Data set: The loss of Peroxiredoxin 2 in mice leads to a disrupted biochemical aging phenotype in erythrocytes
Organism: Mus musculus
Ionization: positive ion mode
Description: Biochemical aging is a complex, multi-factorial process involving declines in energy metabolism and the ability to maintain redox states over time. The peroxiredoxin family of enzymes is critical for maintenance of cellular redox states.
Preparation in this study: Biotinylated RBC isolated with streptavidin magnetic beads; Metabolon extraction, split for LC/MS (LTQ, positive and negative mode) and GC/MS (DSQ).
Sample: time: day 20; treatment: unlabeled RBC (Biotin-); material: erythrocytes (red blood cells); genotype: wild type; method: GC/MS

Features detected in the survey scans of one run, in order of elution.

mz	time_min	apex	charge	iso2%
205.8	8.91	7.6e4	-	-
355.2	8.92	1.2e5	-	-
59.2	8.92	7.2e4	-	-
148.2	8.92	9.0e4	-	-
281.2	8.92	1.2e5	-	-
72.3	8.92	8.6e4	-	-
146.7	8.93	1.0e5	-	-
76.1	8.94	6.4e4	-	-
148.2	8.96	8.5e4	-	-
133.1	8.97	6.6e4	-	-
86.1	8.98	7.9e4	-	-
149.1	8.99	6.4e4	-	-
59.2	9.00	7.2e4	-	-
69.1	9.00	6.8e4	-	-
95.9	9.01	7.9e4	-	-
191.2	9.03	8.4e4	-	-
206.5	9.05	1.3e5	-	-
75.2	9.08	1.3e5	-	-
96.1	9.08	6.4e4	-	-
66.0	9.09	6.3e4	-	-
299.2	9.09	1.0e5	-	-
453.3	9.09	6.6e4	-	-
72.3	9.10	1.4e5	-	-
132.9	9.11	6.7e4	-	-
76.3	9.11	6.2e4	-	-
77.1	9.12	1.1e5	-	-
148.0	9.14	8.2e4	-	-
86.2	9.15	8.2e4	-	-
72.6	9.16	8.9e4	-	-
149.1	9.16	6.1e4	1	-
148.4	9.16	6.4e4	-	-
116.0	9.16	6.4e4	-	-
116.3	9.16	7.3e4	-	-
191.2	9.17	6.9e4	-	-
206.6	9.17	1.3e5	-	-
206.3	9.21	6.9e4	-	-
209.1	9.21	8.9e4	-	-
130.9	9.21	6.7e4	-	-
341.3	9.22	1.6e5	1	-
228.2	9.22	6.4e4	-	-
